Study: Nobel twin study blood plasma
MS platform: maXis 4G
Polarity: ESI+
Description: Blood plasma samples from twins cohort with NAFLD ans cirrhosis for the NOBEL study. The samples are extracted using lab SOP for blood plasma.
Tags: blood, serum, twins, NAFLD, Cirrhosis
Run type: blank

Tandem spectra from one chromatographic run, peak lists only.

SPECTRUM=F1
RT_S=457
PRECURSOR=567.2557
#m/z|Relative
567.250|100
565.338|36
565.299|16
564.315|12
479.834|11
479.119|13
464.993|11
453.126|10
433.189|17
427.970|10
417.094|11
387.076|11
339.232|13
335.227|13
321.802|11
299.303|11
297.997|13
293.225|10
293.161|11
283.260|12
270.137|10
267.107|10
255.131|10
253.139|14
251.089|14
241.991|15
222.067|11
167.055|14
165.091|12
154.940|11
149.988|11
147.027|17
121.100|10
88.041|10
82.944|10
80.054|15

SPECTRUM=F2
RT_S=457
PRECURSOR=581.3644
#m/z|Relative
581.367|100
579.339|13
578.401|12
561.126|9
507.519|12
500.050|11
490.942|11
434.163|9
429.292|14
421.278|9
421.227|8
419.179|11
391.141|11
352.243|10
347.167|9
285.049|10
279.153|12
279.124|10
278.225|11
268.924|8
266.959|9
265.141|8
251.125|8
247.962|8
246.082|11
235.129|8
229.027|9
193.192|12
185.091|9
166.099|18
155.069|11
153.087|8
144.050|8
111.073|9
95.085|8
78.905|8

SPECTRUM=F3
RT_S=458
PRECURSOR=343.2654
#m/z|Relative
343.266|100
341.251|24
327.296|12
326.262|40
325.249|32
301.152|15
299.118|14
299.073|13
293.208|11
269.138|17
256.236|21
255.232|15
249.246|11
247.244|13
244.267|13
243.182|16
235.024|18
226.084|12
217.950|13
206.082|13
188.126|17
151.154|15
139.150|14
137.128|17
135.118|12
135.045|12
131.053|11
126.030|13
121.062|11
113.095|11
95.086|20
90.946|11
83.083|17
81.070|28
79.009|12
77.007|19

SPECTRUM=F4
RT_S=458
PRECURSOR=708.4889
#m/z|Relative
708.484|100
706.577|11
706.462|12
705.330|11
705.140|11
691.451|21
670.453|11
584.811|15
581.008|11
572.265|11
568.249|17
533.387|12
526.294|11
381.241|16
379.719|16
366.134|11
318.864|12
312.174|11
308.985|12
285.008|19
279.090|13
277.220|20
257.082|14
255.023|11
237.107|11
233.188|31
196.152|14
191.107|11
184.081|28
179.142|11
179.122|13
153.130|14
133.084|36
113.131|12
99.046|25
89.060|27

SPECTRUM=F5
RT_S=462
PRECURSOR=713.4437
#m/z|Relative
713.441|100
710.496|9
685.074|11
675.565|10
626.377|11
517.148|8
514.099|9
488.030|12
437.192|15
411.180|9
396.121|11
387.233|10
380.218|8
371.235|9
308.955|9
303.260|8
293.095|9
281.098|10
242.031|8
234.098|9
225.123|10
221.142|9
216.136|10
213.085|8
182.090|8
175.133|15
175.113|9
133.086|11
129.073|15
125.166|11
120.082|8
117.086|13
113.055|8
102.066|10
89.061|18
80.059|17

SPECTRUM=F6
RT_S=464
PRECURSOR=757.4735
#m/z|Relative
757.472|100
755.153|7
720.853|10
719.363|7
665.456|8
592.234|8
582.979|11
508.278|8
504.117|7
477.357|9
470.535|11
429.070|12
426.096|9
423.191|8
419.170|8
416.041|7
392.201|7
354.110|12
326.282|7
323.186|8
299.075|7
295.066|8
287.693|14
268.112|7
265.142|10
263.142|11
258.129|10
223.057|13
221.090|10
207.087|7
205.124|8
184.072|22
179.148|9
177.111|9
125.002|10
95.086|8

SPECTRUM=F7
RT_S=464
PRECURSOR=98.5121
#m/z|Relative
97.011|53
96.010|100
95.028|18
95.009|11
94.028|16
88.005|16
87.003|75
86.986|14
86.890|4
86.007|25
77.998|35

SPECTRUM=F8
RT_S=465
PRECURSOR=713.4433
#m/z|Relative
713.441|100
711.377|8
711.308|9
699.369|7
696.388|6
693.470|9
692.650|7
639.007|7
542.195|6
511.207|6
463.476|6
419.226|6
418.261|7
397.266|6
351.253|6
350.267|9
344.020|6
337.233|6
303.143|6
301.850|8
295.182|7
282.146|6
265.158|7
261.142|6
213.050|6
199.127|12
192.893|7
186.083|10
184.974|7
181.082|11
179.092|6
168.008|9
146.091|7
120.077|7
111.079|7
80.056|8

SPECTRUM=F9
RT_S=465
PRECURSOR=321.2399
#m/z|Relative
321.242|100
319.226|46
319.151|2
316.283|3
305.258|2
305.147|2
304.239|2
303.082|2
303.042|2
300.131|2
293.085|2
273.154|3
265.991|3
261.091|2
261.059|2
246.121|2
241.041|2
235.050|2
231.211|4
231.102|2
207.136|2
199.864|2
196.988|3
193.087|2
191.085|2
188.129|2
179.183|3
172.925|2
169.110|2
168.938|2
147.012|3
121.102|3
90.924|2
89.059|2
84.082|2

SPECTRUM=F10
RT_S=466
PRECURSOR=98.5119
#m/z|Relative
96.009|100
95.094|8
87.006|35
84.005|17
77.998|11

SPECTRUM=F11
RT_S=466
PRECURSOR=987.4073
#m/z|Relative
987.398|100
984.717|12
983.617|12
968.046|13
942.481|15
907.564|13
846.879|15
704.643|12
645.221|10
557.219|17
553.237|11
549.356|11
504.777|13
501.096|14
496.037|13
453.162|18
425.305|13
371.243|16
351.006|12
345.220|12
345.164|13
287.189|11
249.053|11
239.015|10
213.116|11
207.054|11
195.067|13
173.132|11
167.028|11
158.902|11
141.074|11
123.056|10
117.999|10
115.962|12
97.062|11
93.028|14

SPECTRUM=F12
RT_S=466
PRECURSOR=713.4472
#m/z|Relative
713.446|100
711.322|15
692.478|8
676.386|7
645.880|8
639.611|8
613.345|8
591.204|8
558.211|8
465.272|8
463.999|8
463.257|11
427.054|8
379.036|7
371.230|9
364.908|8
331.160|16
321.238|8
303.133|8
290.203|8
245.072|7
220.177|8
210.997|8
204.925|7
196.105|7
186.129|9
186.085|8
183.062|9
150.139|12
147.075|9
145.027|8
137.060|17
116.075|7
115.073|10
102.071|13
95.049|9

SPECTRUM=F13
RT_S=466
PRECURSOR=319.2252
#m/z|Relative
319.226|100
317.203|2
311.273|2
309.164|3
303.289|1
303.226|4
303.148|3
283.106|2
279.177|4
279.064|4
278.150|3
277.100|2
261.128|1
259.158|2
247.242|2
229.083|2
227.125|1
220.134|2
215.220|2
213.240|4
211.101|3
207.046|4
190.955|3
183.101|3
167.149|2
161.094|4
148.979|3
136.929|5
117.996|3

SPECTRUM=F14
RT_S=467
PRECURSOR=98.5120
#m/z|Relative
97.007|13
96.013|27
92.965|22
88.025|18
87.004|100

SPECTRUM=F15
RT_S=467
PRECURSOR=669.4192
#m/z|Relative
669.419|100
667.464|13
667.320|6
666.466|5
664.336|6
661.025|5
530.858|6
498.192|5
460.162|5
454.272|5
429.096|7
391.978|5
361.278|5
344.164|5
318.996|5
317.872|6
303.150|5
284.186|5
265.224|5
251.122|7
243.018|6
241.122|5
223.041|5
199.129|7
193.116|7
179.106|5
164.005|5
155.098|5
153.021|5
146.122|6
133.083|5
107.072|6
102.067|7
89.060|12
86.099|6
80.044|5

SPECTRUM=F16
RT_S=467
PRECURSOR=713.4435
#m/z|Relative
713.444|100
710.466|7
682.936|9
669.030|11
611.062|8
587.085|8
506.267|8
493.136|9
479.250|8
415.230|7
409.901|11
367.170|7
367.146|7
353.264|8
352.114|11
351.223|10
339.962|13
337.246|11
321.251|11
299.826|10
272.093|8
267.280|10
237.009|8
233.109|8
229.041|9
221.113|8
199.095|19
195.022|9
185.101|8
180.994|8
171.060|9
168.109|8
146.093|8
133.088|13
115.081|10
99.067|7

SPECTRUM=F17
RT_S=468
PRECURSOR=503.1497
#m/z|Relative
503.148|100
501.264|7
501.214|8
486.369|9
485.362|13
463.198|7
458.228|7
451.075|8
424.265|7
411.114|8
410.116|7
409.111|47
405.142|9
387.663|8
381.107|14
365.149|7
358.853|7
345.202|7
340.184|7
317.048|7
297.236|7
293.212|7
285.103|7
270.156|7
212.236|7
207.105|7
201.006|8
190.877|7
165.086|8
157.082|7
153.125|7
133.082|9
123.038|6
121.029|42
83.084|14
81.069|7

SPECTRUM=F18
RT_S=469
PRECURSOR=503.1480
#m/z|Relative
503.151|100
501.260|18
489.171|15
483.386|13
460.175|12
459.103|11
445.225|11
442.510|17
437.996|11
425.247|11
419.182|13
410.106|22
409.109|32
408.317|11
400.990|16
397.151|13
371.237|19
368.916|11
359.248|10
319.184|10
311.221|24
309.175|11
290.967|16
285.262|13
281.255|13
272.225|13
247.214|18
239.086|20
184.025|20
179.106|21
177.112|11
169.085|14
163.002|11
130.953|13
121.027|42
109.065|15

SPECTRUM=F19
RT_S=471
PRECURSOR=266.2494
#m/z|Relative
266.250|100
251.092|8
249.242|11
248.115|17
244.891|8
238.883|13
235.225|11
233.005|9
221.149|9
213.972|9
209.117|9
208.865|8
200.127|13
196.994|8
193.999|9
192.908|9
181.018|8
176.972|11
164.991|12
161.127|9
156.004|11
154.124|13
147.948|14
140.105|17
140.058|10
139.091|9
137.095|9
136.066|18
135.119|7
132.961|9
123.115|10
115.079|12
109.101|11
98.978|11
95.077|11
95.009|9

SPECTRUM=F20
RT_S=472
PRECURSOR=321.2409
#m/z|Relative
321.241|100
319.225|53
319.178|5
319.110|4
305.259|6
303.146|5
302.223|3
301.755|8
298.954|5
292.088|6
291.146|3
285.256|5
279.193|3
270.852|4
265.216|5
263.119|3
260.035|6
232.035|5
228.125|3
227.197|3
221.155|5
216.241|4
215.166|5
205.193|5
185.156|7
178.969|4
168.113|4
161.020|3
151.146|4
151.104|7
150.970|4
147.117|3
143.923|5
125.090|5
89.058|4
83.081|4

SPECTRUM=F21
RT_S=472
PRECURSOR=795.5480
#m/z|Relative
795.547|100
793.542|15
781.544|12
743.526|12
707.149|11
672.963|17
623.002|11
602.445|10
596.593|10
539.019|13
483.180|12
462.315|10
459.010|11
456.351|10
439.297|11
431.248|11
419.123|10
281.232|15
271.013|10
264.149|15
239.930|11
227.204|11
221.150|9
216.931|11
205.019|12
193.064|14
184.906|10
184.074|21
135.080|11
133.088|22
125.002|22
124.082|13
119.082|10
98.977|10
89.058|24
79.912|10

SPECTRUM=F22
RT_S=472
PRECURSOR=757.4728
#m/z|Relative
757.470|100
733.886|11
731.512|14
725.143|13
717.495|17
703.295|11
691.064|12
661.470|18
653.102|10
608.964|10
531.327|13
499.373|11
453.288|16
450.093|11
449.257|14
383.207|12
381.192|14
371.223|15
357.204|10
350.218|15
335.214|12
316.991|11
271.131|12
240.989|14
189.130|11
184.072|45
184.049|10
181.087|13
177.113|21
171.121|15
133.086|26
125.086|14
124.078|28
119.029|11
99.037|12
89.061|35

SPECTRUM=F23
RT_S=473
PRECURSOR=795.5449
#m/z|Relative
795.540|100
793.604|6
793.530|7
756.008|6
733.102|8
615.364|6
527.103|7
525.038|5
433.047|6
426.212|6
387.263|6
343.381|7
333.169|5
324.150|5
319.182|7
308.121|6
287.151|6
268.145|5
250.799|5
240.087|7
239.168|6
233.192|7
221.053|6
212.997|6
189.126|8
184.075|17
181.124|5
177.114|7
175.143|5
155.096|5
153.162|6
151.073|7
133.086|6
119.041|7
117.087|7
89.059|14

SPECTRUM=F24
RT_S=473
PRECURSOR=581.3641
#m/z|Relative
581.366|100
579.344|7
577.418|7
567.141|7
563.379|6
558.298|7
548.980|7
539.020|6
521.121|7
518.021|10
516.042|7
500.928|7
489.276|6
472.291|7
416.241|7
392.793|7
365.200|7
337.053|9
303.234|9
291.211|16
291.128|6
281.164|6
261.090|9
261.057|7
255.009|7
240.055|10
237.104|6
234.154|6
181.055|12
165.069|10
159.047|7
155.049|6
142.062|7
124.121|8
117.092|10
89.057|7

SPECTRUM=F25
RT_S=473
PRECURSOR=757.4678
#m/z|Relative
757.468|100
755.457|29
754.381|13
718.958|13
625.190|14
597.328|10
530.054|10
510.787|10
505.224|9
473.019|12
459.207|9
447.911|9
418.227|12
411.228|10
405.042|10
335.264|11
323.106|11
321.122|10
301.056|11
265.838|16
243.124|12
233.191|8
230.099|9
225.180|11
215.081|9
189.015|12
184.073|70
175.096|9
164.075|14
155.068|8
133.087|20
123.043|11
121.060|10
95.083|14
89.061|36
86.099|10

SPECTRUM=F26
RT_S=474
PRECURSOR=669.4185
#m/z|Relative
669.419|100
634.107|6
625.954|7
600.070|5
589.079|5
575.572|5
552.177|5
550.247|6
522.185|7
505.213|5
504.073|7
495.207|7
488.978|6
417.226|5
415.023|5
401.293|5
367.244|5
321.167|5
309.133|5
305.155|5
276.149|6
239.128|7
237.113|6
211.211|6
208.120|6
190.121|6
176.112|5
173.023|5
167.072|6
145.100|5
133.086|11
124.083|8
122.954|5
122.067|5
89.060|12
80.054|7

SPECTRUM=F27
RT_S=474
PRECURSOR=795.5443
#m/z|Relative
795.550|100
793.533|10
791.586|4
786.074|5
717.285|4
702.766|8
692.541|4
530.218|4
522.342|4
505.326|7
417.211|5
405.059|4
400.254|9
399.255|4
365.118|4
337.130|4
331.181|5
329.199|4
278.985|7
277.211|10
247.172|4
245.902|6
233.190|4
233.073|5
232.129|4
228.124|4
223.121|6
209.026|4
208.893|5
184.073|7
179.064|4
177.116|9
171.935|5
149.096|4
137.055|9
109.101|4

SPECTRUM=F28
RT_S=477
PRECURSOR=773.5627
#m/z|Relative
771.494|24
715.839|18
631.307|18
618.351|18
576.580|20
573.067|20
466.852|17
465.352|20
433.228|21
406.258|27
395.242|20
385.260|17
355.244|20
299.014|17
298.243|18
291.220|33
291.183|19
246.149|25
243.943|16
235.174|21
233.178|34
212.133|17
208.946|17
202.005|18
201.093|16
184.077|73
175.128|60
161.083|22
149.018|17
137.095|18
133.031|26
119.103|16
117.091|100
115.077|16
101.093|23
75.048|22

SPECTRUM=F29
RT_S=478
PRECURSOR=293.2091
#m/z|Relative
293.211|100
291.232|25
291.189|10
277.210|4
273.221|10
272.092|17
259.045|12
253.960|12
249.972|10
249.062|13
230.194|9
215.147|11
203.109|11
189.046|10
185.149|11
179.108|13
164.936|7
163.031|12
159.116|10
147.044|13
145.014|17
123.116|10
121.064|15
109.066|12

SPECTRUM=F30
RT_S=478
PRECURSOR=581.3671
#m/z|Relative
581.363|100
573.280|7
555.640|6
509.451|7
484.483|6
473.230|7
425.311|6
415.023|6
397.254|8
375.134|9
346.946|7
334.242|6
328.241|7
325.196|8
312.890|8
307.152|10
301.272|6
289.183|6
286.961|8
286.304|6
283.223|6
267.115|7
263.127|7
254.095|8
254.065|7
248.977|7
247.171|6
245.104|7
171.065|6
169.003|8
157.092|7
140.995|6
133.097|7
97.101|7
91.055|7
85.099|7
